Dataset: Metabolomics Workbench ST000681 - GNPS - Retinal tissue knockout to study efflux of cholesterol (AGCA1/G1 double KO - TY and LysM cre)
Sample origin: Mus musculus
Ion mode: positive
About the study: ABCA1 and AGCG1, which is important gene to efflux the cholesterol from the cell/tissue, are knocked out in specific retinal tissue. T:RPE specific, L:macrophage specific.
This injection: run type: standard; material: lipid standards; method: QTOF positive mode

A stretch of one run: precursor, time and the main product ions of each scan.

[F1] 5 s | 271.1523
M/Z	height
59.063	0.050
121.074	0.071
126.093	0.055
147.112	0.020
179.112	0.173
197.077	0.068
235.105	0.050
235.168	1.000
271.153	0.794

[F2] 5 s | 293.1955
M/Z	height
59.051	0.080
59.065	0.091
101.064	0.090
179.108	0.169
235.167	1.000
235.189	0.125
271.115	0.245
271.152	0.908
293.198	0.362

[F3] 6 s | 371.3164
M/Z	height
59.062	0.362
129.057	0.032
147.074	0.039
174.990	0.042
233.037	0.061
247.045	0.025
247.077	0.038
251.033	0.019
251.047	0.019
271.159	0.040
282.147	0.020
283.178	0.034
293.205	0.027
301.140	1.000
301.179	0.021
305.287	0.021
309.230	0.141
310.219	0.021
310.227	0.038
310.242	0.021
326.972	0.029
327.004	0.043
327.080	0.230
327.148	0.036
327.175	0.036
327.193	0.058
341.091	0.195
341.266	0.041

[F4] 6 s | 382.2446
M/Z	height
59.052	0.119
87.045	0.110
101.059	0.034
115.076	0.191
117.093	0.033
173.117	0.092
203.124	0.040
231.154	0.051
231.164	0.081
233.040	0.034
235.170	0.051
251.043	0.035
271.155	0.037
289.195	0.066
293.204	0.057
301.139	1.000
322.218	0.060
327.075	0.198
327.192	0.030
337.230	0.077
341.095	0.167
365.222	0.064
365.254	0.048
365.263	0.085
371.157	0.118
371.200	0.116
371.222	0.124
382.246	0.044

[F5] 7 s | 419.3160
M/Z	height
149.020	0.098
157.099	0.025
173.122	0.045
175.133	0.126
231.159	0.032
233.183	0.045
235.170	0.030
251.180	0.047
291.200	0.033
301.140	0.613
302.145	0.143
309.222	0.052
327.076	0.177
327.193	0.071
327.259	0.044
365.211	0.136
365.261	0.033
367.271	1.000
367.304	0.042
371.212	0.218
371.266	0.094
382.168	0.038
382.206	0.057
382.238	0.169
382.281	0.187
382.302	0.053
384.291	0.197
384.334	0.661

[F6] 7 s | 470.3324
M/Z	height
59.051	0.119
59.062	0.051
149.025	0.129
175.134	0.205
203.130	0.076
231.154	0.091
233.178	0.051
247.051	0.063
293.186	0.057
301.144	0.582
302.152	0.064
322.278	0.048
327.083	0.121
341.089	0.172
367.268	1.000
371.124	0.051
371.175	0.077
371.215	0.180
382.239	0.109
382.277	0.257
384.280	0.059
384.298	0.248
384.337	0.665
419.206	0.109
419.235	0.055
419.310	0.109
453.301	0.245
470.332	0.324

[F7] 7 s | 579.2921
M/Z	height
149.022	0.034
175.131	0.046
203.123	0.024
233.172	0.028
301.142	1.000
327.077	0.027
341.086	0.020
341.109	0.014
341.164	0.038
341.236	0.016
347.242	0.016
365.231	0.014
367.269	0.279
371.207	0.017
382.214	0.017
382.249	0.069
382.280	0.044
384.296	0.085
384.335	0.171
419.184	0.020
419.301	0.023
419.333	0.035
453.232	0.018
453.304	0.116
470.306	0.039
470.328	0.146
470.385	0.023
579.295	0.057

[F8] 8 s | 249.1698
M/Z	height
59.047	0.545
59.056	0.881
84.071	0.055
115.070	0.712
128.946	0.274
128.969	0.137
136.105	0.211
147.108	0.073
166.123	0.311
193.111	0.587
206.996	0.087
231.081	0.367
231.129	0.275
231.146	0.275
232.112	0.459
249.167	1.000

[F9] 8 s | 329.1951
M/Z	height
59.062	0.036
98.985	0.048
137.055	0.019
171.086	0.014
174.990	0.115
176.987	0.056
193.126	0.012
197.077	0.015
213.120	0.013
225.015	0.021
228.133	0.013
229.102	0.026
229.116	0.026
249.086	0.018
249.107	0.059
249.142	0.027
249.163	0.018
249.187	0.054
251.005	0.038
252.996	0.058
253.010	0.011
255.115	0.036
270.153	0.012
278.205	0.027
311.270	0.013
312.248	0.019
312.319	0.022
329.192	1.000

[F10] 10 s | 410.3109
M/Z	height
59.051	0.063
59.063	0.024
87.045	0.048
101.060	0.035
115.075	0.043
132.137	0.132
149.022	1.000
159.062	0.035
159.099	0.029
167.032	0.185
173.118	0.024
175.133	0.068
187.100	0.024
203.126	0.023
209.079	0.023
231.159	0.024
233.174	0.023
261.164	0.036
279.156	0.112
301.157	0.030
328.997	0.064
329.159	0.065
329.192	0.380
391.171	0.024
391.212	0.047
391.245	0.039
391.284	0.443
393.249	0.026

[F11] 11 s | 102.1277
M/Z	height
58.064	0.015
60.043	1.000
60.080	0.204

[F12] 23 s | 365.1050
M/Z	height
185.042	0.074
186.995	0.606
203.052	0.162
268.998	0.897
283.126	0.014
299.009	0.012
299.125	0.009
351.001	0.138
351.133	0.011
351.172	0.016
365.106	1.000

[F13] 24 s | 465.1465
M/Z	height
104.992	0.049
186.994	0.818
203.055	0.014
268.998	1.000
301.098	0.015
301.140	0.864
302.144	0.013
322.979	0.012
351.000	0.056
365.106	0.205
383.148	0.014
383.207	0.013
433.000	0.463
433.178	0.018
433.214	0.025
433.254	0.016
465.147	0.088

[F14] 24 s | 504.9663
M/Z	height
104.993	0.049
186.994	0.741
219.097	0.015
268.997	0.919
300.176	0.011
301.012	0.012
301.076	0.032
301.140	1.000
301.202	0.011
344.990	0.011
351.000	0.022
362.974	0.012
365.107	0.122
365.162	0.013
383.143	0.011
383.214	0.014
422.962	0.254
433.006	0.266
433.201	0.020
433.241	0.015
433.263	0.019
465.148	0.082
465.191	0.021
465.214	0.037
465.236	0.031
465.264	0.039
465.326	0.019
504.963	0.154

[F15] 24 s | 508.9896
M/Z	height
104.992	0.031
186.993	0.492
219.057	0.013
258.958	0.026
262.980	0.584
268.997	0.786
301.139	0.680
341.119	0.019
344.985	1.000
350.999	0.029
365.102	0.092
365.129	0.028
365.145	0.014
422.962	0.282
426.990	0.110
433.000	0.183
433.209	0.019
465.099	0.015
465.146	0.080
465.177	0.024
465.226	0.036
465.245	0.020
504.964	0.160
505.204	0.013
505.245	0.028
505.263	0.018
505.333	0.308
508.991	0.371

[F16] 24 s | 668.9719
M/Z	height
186.994	0.410
262.983	0.066
268.997	1.000
301.139	0.072
319.103	0.019
344.986	0.171
351.001	0.107
351.173	0.014
422.968	0.059
427.001	0.025
433.004	0.563
505.350	0.033
508.992	0.089
509.240	0.014
515.006	0.453
515.192	0.014
515.234	0.024
515.271	0.016
515.302	0.026
586.976	0.022
596.967	0.020
597.008	0.186
597.235	0.052
597.283	0.028
597.309	0.015
597.342	0.032
597.377	0.036
668.969	0.099

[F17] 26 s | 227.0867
M/Z	height
62.983	0.018
114.090	0.102
123.081	0.023
135.001	0.035
142.932	0.032
155.065	0.023
167.057	0.014
167.115	0.032
172.093	0.042
173.077	0.146
173.124	0.030
215.088	0.033
215.124	0.431
217.059	0.015
217.103	1.000

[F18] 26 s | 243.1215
M/Z	height
59.063	0.012
123.074	0.013
130.159	0.013
137.057	0.021
138.028	0.017
139.033	0.014
141.052	0.038
157.048	0.018
161.018	0.022
167.109	0.011
172.097	0.035
173.078	0.113
179.113	0.016
183.008	0.012
193.116	0.012
197.109	0.021
210.133	0.021
215.072	0.013
215.091	0.043
215.125	0.521
217.104	1.000
227.084	0.038
227.104	0.051
227.127	0.101
227.143	0.031
227.182	0.017
229.000	0.013
243.120	0.477

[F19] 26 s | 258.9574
M/Z	height
59.060	0.021
64.978	0.047
156.977	0.024
158.018	0.030
164.922	0.024
169.044	0.061
173.074	0.086
176.017	0.028
199.100	0.033
209.151	0.041
215.090	0.062
215.126	0.471
217.104	1.000
217.156	0.031
219.059	0.021
226.987	0.035
227.015	0.028
227.046	0.021
227.083	0.039
227.097	0.050
227.119	0.111
227.141	0.021
227.162	0.021
227.183	0.035
243.077	0.037
243.119	0.555
243.150	0.115
258.955	0.123

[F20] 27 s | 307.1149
M/Z	height
59.062	0.034
119.089	0.017
121.028	0.024
159.021	0.016
164.919	0.024
173.083	0.039
196.017	0.013
197.112	0.020
215.127	0.059
217.104	0.169
220.968	0.036
225.045	0.020
225.112	0.047
226.184	0.013
227.084	0.013
243.080	0.029
243.120	0.115
243.156	0.035
243.192	0.017
247.093	0.044
258.956	0.062
259.068	0.015
259.110	0.028
259.146	0.154
261.112	1.000
261.163	0.030
261.181	0.036
307.114	0.115

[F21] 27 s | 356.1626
M/Z	height
87.047	0.044
88.111	0.056
147.044	0.043
187.074	0.029
215.122	0.049
215.133	0.077
217.107	0.183
220.180	0.043
220.963	0.044
225.110	0.164
231.157	0.034
243.121	0.181
247.092	0.084
259.112	0.083
259.144	0.091
259.163	0.033
261.112	1.000
261.159	0.029
303.145	0.067
307.115	0.423
307.145	0.205
307.176	0.195
307.204	0.034
307.220	0.082
307.266	0.056
321.141	0.056
339.161	0.035
339.224	0.181

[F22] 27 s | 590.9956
M/Z	height
128.949	0.070
147.042	0.095
215.121	0.074
217.103	0.102
225.105	0.298
243.119	0.184
249.181	0.064
258.956	0.076
259.151	0.173
261.112	1.000
261.168	0.109
262.985	0.084
289.127	0.069
303.147	0.094
307.110	0.768
307.161	0.230
307.185	0.114
307.237	0.059
321.145	0.307
321.192	0.080
339.210	0.050
344.969	0.050
356.115	0.254
356.164	0.157
356.192	0.102
356.225	0.135
356.260	0.152
356.343	0.114

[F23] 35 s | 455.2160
M/Z	height
69.046	0.096
133.065	0.028
279.129	0.017
297.132	0.061
369.121	0.015
387.189	0.017
389.197	0.021
389.251	0.122
395.231	0.014
413.283	0.035
425.138	1.000
431.181	0.010
431.195	0.022
448.242	0.155
448.292	0.111
448.338	0.012
455.221	0.050

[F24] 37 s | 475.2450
M/Z	height
59.062	0.048
88.112	0.025
415.213	0.079
437.194	0.193
460.270	0.018
473.266	1.000

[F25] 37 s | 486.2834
M/Z	height
88.108	0.011
100.112	0.023
387.174	0.012
415.212	0.063
437.194	0.226
460.268	0.020
473.263	1.000
475.210	0.018
475.237	0.026
475.274	0.182
475.307	0.044
486.289	0.030

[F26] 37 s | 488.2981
M/Z	height
74.098	0.044
102.128	0.040
387.190	0.013
415.214	0.039
416.205	0.023
437.190	0.186
460.285	0.014
473.265	1.000
475.276	0.240
486.159	0.021
486.282	0.110
486.331	0.012
486.362	0.012
488.301	0.115

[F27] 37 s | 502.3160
M/Z	height
88.075	0.032
88.082	0.029
88.113	0.803
89.117	0.011
119.084	0.037
147.071	0.010
281.131	0.031
301.141	0.019
387.188	0.011
415.209	0.106
416.205	0.014
437.194	0.160
437.232	0.012
460.276	0.017
473.265	1.000
475.264	0.100
475.286	0.143
485.336	0.012
486.145	0.015
486.261	0.015
486.284	0.048
486.331	0.025
486.357	0.026
488.293	0.088
489.255	0.100
489.303	0.131
502.312	0.980

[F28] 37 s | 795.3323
M/Z	height
281.135	0.010
387.188	0.012
409.156	0.272
415.219	0.072
437.194	0.124
437.241	0.013
473.267	0.601
475.284	0.191
486.267	0.033
486.290	0.030
486.363	0.043
488.263	0.027
488.305	0.106
489.198	0.010
489.232	0.017
489.270	0.017
489.299	0.052
502.316	1.000
795.343	0.051

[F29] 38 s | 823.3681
M/Z	height
409.162	0.891
415.214	0.067
415.234	0.017
437.193	1.000
439.188	0.017
469.210	0.016
473.267	0.567
475.270	0.120
485.349	0.017
486.269	0.010
486.294	0.027
486.325	0.024
486.369	0.012
488.241	0.017
488.279	0.024
488.302	0.036
489.224	0.013
489.300	0.113
502.316	0.921
502.368	0.027
795.343	0.127
823.370	0.238

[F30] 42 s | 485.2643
M/Z	height
71.062	0.140
225.190	0.014
225.205	0.015
315.153	0.016
315.180	0.046
315.200	0.013
337.104	0.942
337.162	0.017
337.206	0.074
337.232	0.012
337.305	0.017
393.200	0.012
453.170	1.000
453.279	0.011
453.360	0.026
468.308	0.016
468.323	0.011
485.265	0.136

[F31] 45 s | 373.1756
M/Z	height
59.062	0.076
242.248	0.177
286.275	0.075
289.947	0.013
290.268	0.064
307.963	0.019
315.273	0.024
316.282	0.014
334.296	1.000

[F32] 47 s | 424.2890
M/Z	height
101.059	0.052
115.074	0.027
133.085	0.059
161.100	0.036
163.074	0.174
203.103	0.032
212.243	0.048
217.156	0.039
221.111	0.040
230.248	1.000
231.165	0.025
239.151	0.087
277.186	0.124
294.138	0.034
294.198	0.113
294.237	0.037
301.144	0.048
302.145	0.218
326.165	0.027
343.134	0.042
343.174	0.276
343.201	0.051
343.225	0.040
343.243	0.028
343.293	0.053
407.141	0.066
407.323	0.074
407.340	0.030

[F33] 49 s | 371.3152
M/Z	height
59.062	0.193
129.060	0.015
212.237	0.586
274.173	0.072
274.273	1.000

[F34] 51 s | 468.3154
M/Z	height
101.060	0.041
115.075	0.029
133.087	0.055
173.083	0.032
173.119	0.053
175.134	0.045
177.108	0.030
203.126	0.066
231.156	0.064
233.181	0.048
274.273	0.049
283.174	0.213
289.207	0.031
347.243	0.064
349.260	0.026
371.208	0.035
380.271	0.037
382.244	0.095
382.279	0.104
393.285	0.043
405.292	0.029
410.231	0.034
410.279	0.196
410.310	0.101
423.253	0.063
440.297	1.000
451.364	0.057
468.313	0.447

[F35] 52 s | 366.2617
M/Z	height
88.077	0.015
88.113	1.000
101.059	0.020
279.090	0.018
301.142	0.520
335.127	0.225
335.244	0.011
335.296	0.013
366.259	0.134

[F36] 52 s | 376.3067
M/Z	height
121.099	0.033
135.117	0.075
151.098	0.029
153.130	0.029
177.131	0.019
191.182	0.034
199.071	0.027
199.170	0.027
219.052	0.030
243.119	0.019
274.977	0.028
279.093	0.148
292.978	0.043
301.142	1.000
314.265	0.026
335.126	0.416
335.183	0.078
335.255	0.128
335.310	0.063
341.275	0.056
349.201	0.035
349.227	0.039
359.251	0.027
366.138	0.840
366.222	0.108
366.260	0.485
366.282	0.091
376.312	0.130

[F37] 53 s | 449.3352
M/Z	height
59.062	0.253
135.118	0.053
149.143	0.045
151.093	0.123
153.127	0.031
191.175	0.209
274.984	0.068
279.090	0.042
285.240	0.037
292.988	0.060
301.139	1.000
314.281	0.031
335.121	0.315
335.142	0.080
335.210	0.040
335.235	0.032
349.186	0.049
366.141	0.836
366.210	0.133
366.233	0.109
366.262	0.558
366.318	0.050
376.163	0.048
376.195	0.034
376.252	0.080
376.288	0.099
376.318	0.266
449.334	0.220

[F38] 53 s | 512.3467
M/Z	height
133.086	0.280
159.062	0.084
177.117	0.123
187.093	0.078
274.971	0.070
279.106	0.079
292.995	0.054
301.136	0.624
301.152	0.258
315.998	0.045
327.201	0.509
334.016	0.046
335.123	0.471
341.220	0.047
341.276	0.113
366.139	1.000
366.195	0.048
366.229	0.097
366.262	0.625
376.205	0.061
376.228	0.127
376.271	0.098
376.310	0.362
449.240	0.134
449.263	0.201
449.301	0.183
449.339	0.092
512.346	0.847

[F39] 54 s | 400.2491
M/Z	height
59.062	0.028
88.112	0.344
135.116	0.058
175.124	0.020
185.123	0.025
191.180	0.055
193.073	0.025
209.193	0.030
210.223	0.035
227.200	0.077
247.108	0.033
247.176	0.043
247.228	0.024
253.207	0.029
253.231	0.024
270.236	0.058
270.251	0.035
271.120	0.030
271.154	0.040
271.225	0.048
271.239	0.058
288.138	0.077
288.152	0.029
288.182	0.075
288.206	0.049
288.253	1.000
383.268	0.024
400.250	0.082

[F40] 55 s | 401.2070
M/Z	height
59.063	1.000
88.113	0.030
199.076	0.010
217.189	0.014
227.200	0.017
231.168	0.015
253.218	0.016
271.234	0.051
275.147	0.012
288.157	0.026
288.223	0.034
288.253	0.321
300.156	0.016
311.296	0.018
314.973	0.021
329.191	0.011
349.227	0.022
355.209	0.018
384.229	0.018
399.039	0.021
401.211	0.687

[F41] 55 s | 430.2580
M/Z	height
88.113	0.473
229.092	0.014
288.183	0.018
288.257	0.203
296.958	0.028
301.140	0.042
311.293	0.038
312.292	0.025
313.156	0.024
329.192	0.014
341.095	0.044
341.191	0.019
355.215	0.038
383.219	0.024
384.198	0.021
384.322	0.029
400.260	0.031
400.317	0.027
400.377	0.023
400.395	0.048
401.169	0.043
401.209	1.000
401.257	0.022
401.309	0.034
401.343	0.063
401.372	0.034
401.389	0.036
430.259	0.335

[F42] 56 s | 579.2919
M/Z	height
288.255	0.039
300.193	0.024
301.141	1.000
311.295	0.010
355.208	0.014
395.302	0.016
400.250	0.013
400.377	0.015
401.208	0.235
401.346	0.010
413.331	0.012
430.227	0.030
430.244	0.029
430.262	0.080
430.289	0.011
430.314	0.026
430.336	0.012
579.299	0.128

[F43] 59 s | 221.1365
M/Z	height
59.052	0.260
62.995	0.028
87.043	0.050
121.026	0.029
123.083	0.099
128.071	0.061
149.023	1.000
161.095	0.068
179.039	0.072
179.105	0.191
205.169	0.026

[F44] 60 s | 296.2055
M/Z	height
59.051	0.030
87.045	0.019
121.029	0.035
149.023	1.000
161.096	0.021
175.129	0.010
205.086	0.143
221.116	0.021
251.187	0.015
256.265	0.029
274.274	0.377
277.176	0.015
279.168	0.173
294.198	0.018

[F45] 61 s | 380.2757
M/Z	height
60.082	0.020
88.113	0.012
102.128	0.314
115.076	0.020
133.083	0.014
149.025	0.021
195.122	0.037
217.143	0.011
251.045	0.050
256.264	0.083
277.212	0.011
279.168	0.011
300.291	0.071
318.300	0.454
320.300	0.016
338.964	0.012
362.326	0.255
363.166	0.013
363.295	0.010
363.316	0.027
363.976	0.011
365.056	0.011
365.135	1.000
365.191	0.019
365.226	0.030
365.262	0.038
365.351	0.021
365.374	0.011

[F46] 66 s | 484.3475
M/Z	height
59.051	0.018
87.044	0.012
101.060	0.066
149.022	0.328
159.067	0.018
159.102	0.028
175.133	0.027
177.111	0.017
203.129	0.017
205.085	0.158
207.067	0.009
217.142	0.045
233.173	0.023
235.153	0.014
261.165	0.013
265.164	0.010
275.187	0.017
291.214	0.011
301.140	0.011
307.961	0.012
313.145	0.326
313.228	0.087
327.192	0.014
349.251	0.011
393.275	0.011
449.341	0.014
467.323	0.351
484.346	1.000

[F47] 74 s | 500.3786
M/Z	height
59.052	0.073
117.090	0.028
149.022	0.262
167.034	0.048
175.132	0.140
203.131	0.008
209.079	0.008
233.173	0.088
251.187	0.012
279.161	0.045
291.217	0.047
309.227	0.018
349.258	0.016
356.234	0.009
367.279	0.015
391.088	0.012
391.172	0.010
391.207	0.028
391.283	0.268
391.347	0.015
407.298	0.009
425.306	0.011
465.274	0.008
465.340	0.008
482.203	0.008
483.352	0.518
498.803	0.014
500.378	1.000

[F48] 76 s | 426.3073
M/Z	height
59.051	0.200
87.048	0.210
101.059	0.617
131.068	0.227
132.136	0.135
149.020	0.144
159.067	0.111
159.101	0.278
173.114	0.135
175.127	0.210
203.125	0.165
231.159	0.134
233.177	0.157
275.177	0.146
279.087	0.142
309.221	1.000
324.203	0.278
366.264	0.459
396.211	0.220
396.257	0.956
396.286	0.197
409.275	0.861
409.293	0.289
410.245	0.209
410.258	0.145
410.283	0.862
410.318	0.328
426.305	0.938

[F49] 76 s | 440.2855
M/Z	height
59.053	0.249
87.045	0.323
115.078	0.222
132.133	0.120
159.064	0.102
173.117	0.107
175.136	0.260
203.118	0.237
203.128	0.364
231.163	0.153
251.185	0.165
261.169	0.218
307.213	0.091
309.224	0.677
324.248	0.271
349.218	0.162
366.255	0.318
392.203	0.092
396.256	0.712
396.348	0.092
409.247	0.164
409.284	0.882
410.231	0.105
410.277	0.940
410.334	0.211
426.270	0.418
426.308	0.714
440.285	1.000

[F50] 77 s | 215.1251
M/Z	height
59.059	0.088
69.968	0.019
70.064	0.057
112.926	0.097
113.035	0.073
113.948	0.208
114.039	0.098
123.083	0.152
131.081	0.406
131.960	0.404
132.080	0.079
149.972	0.216
154.969	0.057
154.975	0.142
158.088	0.115
158.160	0.086
172.986	0.219
173.096	0.030
173.123	0.075
215.125	1.000

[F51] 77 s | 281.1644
M/Z	height
57.069	0.050
59.051	0.013
65.037	0.017
101.057	0.017
121.030	0.147
122.031	0.077
122.045	0.014
123.034	0.110
131.965	0.043
149.023	0.529
149.972	0.064
149.987	0.026
150.025	0.987
151.027	1.000
155.082	0.021
158.138	0.021
159.102	0.016
172.982	0.021
172.990	0.044
173.132	0.083
198.159	0.024
205.081	0.018
206.093	0.059
207.090	0.236
215.125	0.306
215.144	0.065
250.974	0.050
266.995	0.014
